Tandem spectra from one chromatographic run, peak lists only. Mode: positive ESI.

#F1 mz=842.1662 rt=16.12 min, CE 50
400.1610;29, 467.1898;48, 524.2477;42, 553.3201;38, 654.3574;96, 655.3633;45, 693.3818;40, 760.4262;47, 767.4408;100, 768.4373;34, 775.4266;33, 806.5138;33

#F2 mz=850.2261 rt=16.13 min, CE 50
786.4426;91, 824.0670;100, 845.4575;88

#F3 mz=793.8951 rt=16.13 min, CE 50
291.7272;88, 388.2323;92, 476.2222;100

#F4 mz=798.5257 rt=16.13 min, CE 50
423.7393;98, 608.3541;100

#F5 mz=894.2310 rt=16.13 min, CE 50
566.2972;42, 654.3564;68, 767.4379;100, 855.3408;54

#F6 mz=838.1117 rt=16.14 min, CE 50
110.0714;100, 129.1021;46, 366.2246;42, 605.8298;38

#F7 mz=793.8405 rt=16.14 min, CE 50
110.0717;100, 176.8994;70, 509.9597;78, 670.9956;94

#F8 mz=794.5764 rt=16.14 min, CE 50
110.0713;100, 264.7385;72, 294.3538;73, 513.4491;68

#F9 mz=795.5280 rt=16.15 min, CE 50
84.0807;40, 86.0968;41, 94.0718;27, 110.0716;100, 405.1562;30, 604.6277;27

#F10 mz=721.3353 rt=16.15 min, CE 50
553.3122;100

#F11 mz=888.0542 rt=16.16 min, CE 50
110.0714;100, 120.0801;26, 129.1029;31, 225.8150;14

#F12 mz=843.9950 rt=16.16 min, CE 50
637.3291;41, 654.3577;100, 767.4465;73, 772.4283;42, 778.9121;45, 841.8948;35

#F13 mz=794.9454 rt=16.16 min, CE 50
110.0714;94, 228.4178;100, 360.3660;74

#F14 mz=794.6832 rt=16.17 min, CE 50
463.0660;100, 520.8795;97

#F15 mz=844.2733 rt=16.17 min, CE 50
654.3598;100, 655.3550;64, 693.3889;63, 767.4537;96, 768.4423;59

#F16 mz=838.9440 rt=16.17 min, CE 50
89.6550;11, 110.0712;100, 120.0811;44, 129.1029;31, 229.3201;16

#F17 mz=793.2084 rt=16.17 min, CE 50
92.9670;73, 110.0718;100, 219.8045;73, 356.0619;79, 373.2655;65, 433.0583;65, 496.3512;80, 665.6855;78, 739.9534;68

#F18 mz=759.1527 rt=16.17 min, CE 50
663.5312;95, 712.1384;100

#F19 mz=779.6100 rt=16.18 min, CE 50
548.8658;100, 580.5317;86

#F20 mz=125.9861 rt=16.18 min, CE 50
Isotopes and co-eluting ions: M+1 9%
46.8972;49, 54.9203;52, 84.9598;82, 108.0444;100

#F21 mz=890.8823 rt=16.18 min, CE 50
400.1635;21, 467.1891;27, 524.2429;22, 538.2288;25, 553.3129;41, 554.2883;24, 636.8423;19, 637.3343;29, 654.3583;96, 655.3638;34, 656.3629;18, 724.3833;18, 749.4453;24, 750.4375;23, 767.4431;100, 768.4518;43, 772.4242;31, 813.4255;23, 820.4887;25, 851.4754;18, 866.5098;38, 867.4986;18

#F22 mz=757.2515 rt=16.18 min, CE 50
497.2200;38, 498.0811;29, 510.2524;27, 538.2259;42, 553.3074;44, 587.3398;31, 610.3423;33, 626.8547;32, 654.3538;100, 655.3697;44, 671.6120;31, 742.6159;36, 749.4539;39

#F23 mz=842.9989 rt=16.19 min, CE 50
524.8616;50, 539.9301;58, 654.3575;81, 767.4433;94, 793.6938;62, 820.4807;100

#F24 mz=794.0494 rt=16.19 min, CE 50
84.0811;88, 110.0711;100, 209.2214;49, 258.9810;53, 363.9197;55, 388.1680;46, 423.1676;50, 568.3555;43

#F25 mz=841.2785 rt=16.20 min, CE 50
400.1609;21, 412.2209;18, 425.2167;19, 441.1941;20, 467.1895;42, 524.2441;20, 538.2269;25, 553.3125;48, 636.8474;21, 637.3335;31, 654.3575;100, 655.3613;39, 656.3673;27, 693.3831;24, 749.4429;26, 767.4409;91, 768.4493;37, 772.4276;44, 772.9278;20, 807.4393;21, 813.4228;21, 820.4852;22

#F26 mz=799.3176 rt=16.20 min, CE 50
484.2890;52, 510.2708;39, 637.2986;45, 654.3593;79, 655.3709;62, 767.4443;100

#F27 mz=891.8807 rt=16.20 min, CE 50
445.2138;37, 553.3137;49, 637.3480;44, 654.3577;100, 767.4492;57

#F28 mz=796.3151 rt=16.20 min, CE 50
467.1951;58, 654.3593;100, 767.4408;85, 768.4415;64, 793.7957;82

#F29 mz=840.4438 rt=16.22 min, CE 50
654.3584;80, 767.4463;100, 789.5502;32

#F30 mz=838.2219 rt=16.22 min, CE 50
95.3339;35, 110.0714;100, 129.1024;53, 228.4128;32, 228.4384;33, 762.9506;31

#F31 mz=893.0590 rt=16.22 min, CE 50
654.3629;72, 767.4443;87, 768.4470;72, 772.4265;100, 820.4717;68

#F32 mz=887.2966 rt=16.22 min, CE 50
110.0711;100, 120.0812;35, 129.1027;28, 308.3234;12, 497.8308;15, 550.1861;13, 852.7333;17

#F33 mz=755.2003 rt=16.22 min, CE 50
100.9078;60, 110.0718;100, 422.7829;65, 469.7072;60, 752.7324;65

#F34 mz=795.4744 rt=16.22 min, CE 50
84.0808;83, 86.0964;30, 110.0717;100, 120.0804;36, 156.9610;27, 418.1272;27, 743.5904;33

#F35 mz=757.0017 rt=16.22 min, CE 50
423.1843;49, 425.2135;50, 466.2759;38, 506.3055;33, 553.3114;74, 610.3085;36, 623.3381;39, 654.3610;100, 658.3412;35, 671.6216;38, 685.3511;43, 757.0077;58

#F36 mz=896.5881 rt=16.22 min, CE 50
654.3654;61, 663.9040;56, 767.4388;100

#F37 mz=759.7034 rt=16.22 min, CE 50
449.3579;100, 553.3116;89, 621.7444;93, 649.7462;86

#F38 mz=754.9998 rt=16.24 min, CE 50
169.0173;83, 209.8457;81, 298.2223;90, 323.2711;89, 324.9676;91, 341.3569;100

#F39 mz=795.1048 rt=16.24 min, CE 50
84.0807;100, 102.3233;43, 117.1785;42, 153.7082;44, 156.7737;45, 228.4235;65, 292.5356;38, 340.0101;43

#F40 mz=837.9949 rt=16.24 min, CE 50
107.2803;27, 110.0713;100, 120.0815;30, 228.4358;33

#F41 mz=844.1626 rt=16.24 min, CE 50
467.1858;49, 553.3133;46, 599.3467;39, 654.3553;100, 749.4288;50, 767.4379;81, 768.4361;43, 793.4561;45, 820.4824;49, 841.3250;51

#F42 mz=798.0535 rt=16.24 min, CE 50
457.0309;91, 499.2796;96, 506.2160;100

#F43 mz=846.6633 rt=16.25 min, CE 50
767.4417;83, 804.4064;100

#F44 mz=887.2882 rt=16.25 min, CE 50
409.0615;90, 415.3705;74, 423.6386;88, 500.9839;83, 508.4478;82, 544.8344;87, 577.0366;97, 605.3283;86, 712.0042;82, 775.1779;100, 807.6953;88, 810.6801;95, 862.6114;84, 883.0078;86

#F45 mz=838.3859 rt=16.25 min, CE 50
110.0716;100, 120.0806;54, 129.1028;58, 206.2443;33, 259.0197;31, 268.1514;32, 417.1944;30

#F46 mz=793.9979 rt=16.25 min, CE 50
84.0812;91, 96.2991;56, 110.0717;100, 118.3097;54, 119.2454;59, 125.5679;52, 151.6762;60, 261.5168;60, 345.6014;61

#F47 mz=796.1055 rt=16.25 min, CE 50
404.2932;98, 414.3370;92, 421.5704;91, 427.9523;78, 437.6439;99, 438.0965;79, 571.3158;84, 654.3606;100, 781.1266;97

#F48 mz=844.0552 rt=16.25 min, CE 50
400.1640;40, 467.1866;47, 553.3046;43, 554.3223;38, 654.3568;100, 767.4469;88, 772.4308;52, 800.4328;57

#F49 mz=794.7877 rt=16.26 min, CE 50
84.0811;48, 86.0967;60, 110.0715;100, 200.9672;41, 396.8025;38, 400.9919;40

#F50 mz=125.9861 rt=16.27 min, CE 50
40.8340;60, 49.1093;58, 55.0197;59, 64.1819;55, 89.3441;57, 108.0444;100, 111.7525;69

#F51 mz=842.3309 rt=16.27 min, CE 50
424.3011;42, 608.0918;52, 649.3535;60, 654.3644;100, 767.4440;55, 806.4149;66, 842.3371;69

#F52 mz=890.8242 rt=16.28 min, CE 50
466.2767;21, 467.1890;24, 524.2531;20, 538.2293;21, 546.2535;19, 553.3114;41, 554.2942;28, 621.3449;21, 637.3342;29, 654.3582;91, 655.3585;33, 656.3671;18, 693.3870;19, 749.4377;25, 767.4453;100, 768.4466;37, 772.9290;21, 813.4233;21, 820.4836;30, 829.4492;21, 866.5084;40, 867.5106;22

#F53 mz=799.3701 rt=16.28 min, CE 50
554.3065;39, 654.3596;100, 767.4458;86, 772.4236;55, 793.8993;47

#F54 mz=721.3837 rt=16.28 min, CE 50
717.8521;76, 719.3268;100

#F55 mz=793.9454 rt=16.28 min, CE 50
84.0806;63, 93.7343;42, 110.0715;100, 258.5563;44, 382.4332;40

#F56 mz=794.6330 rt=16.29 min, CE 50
84.0807;81, 86.0959;83, 110.0715;100, 185.1246;74, 747.5742;68

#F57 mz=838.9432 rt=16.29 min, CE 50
110.0713;100, 120.0812;49, 129.1029;32, 136.0761;19

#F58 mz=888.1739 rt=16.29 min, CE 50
552.5619;100

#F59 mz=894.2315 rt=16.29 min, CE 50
553.3123;78, 635.3469;75, 654.3543;82, 767.4489;94, 808.4590;100, 866.4902;77

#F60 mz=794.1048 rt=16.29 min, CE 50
94.3782;53, 104.1577;50, 107.3638;57, 110.0716;100, 150.4680;55, 206.6357;52

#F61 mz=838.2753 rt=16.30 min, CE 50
97.8603;26, 110.0712;100, 120.0806;39, 129.1023;41, 135.1021;33

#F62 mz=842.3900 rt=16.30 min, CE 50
438.6044;51, 466.8596;48, 524.2409;55, 528.2144;45, 553.3137;85, 654.3605;90, 726.3941;54, 767.4540;68, 768.4498;100, 834.4754;64

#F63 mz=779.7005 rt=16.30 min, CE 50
479.3796;100, 560.2803;76, 639.7833;93

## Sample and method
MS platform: Thermo Orbitrap Exploris 240
Run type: pooled QC
Run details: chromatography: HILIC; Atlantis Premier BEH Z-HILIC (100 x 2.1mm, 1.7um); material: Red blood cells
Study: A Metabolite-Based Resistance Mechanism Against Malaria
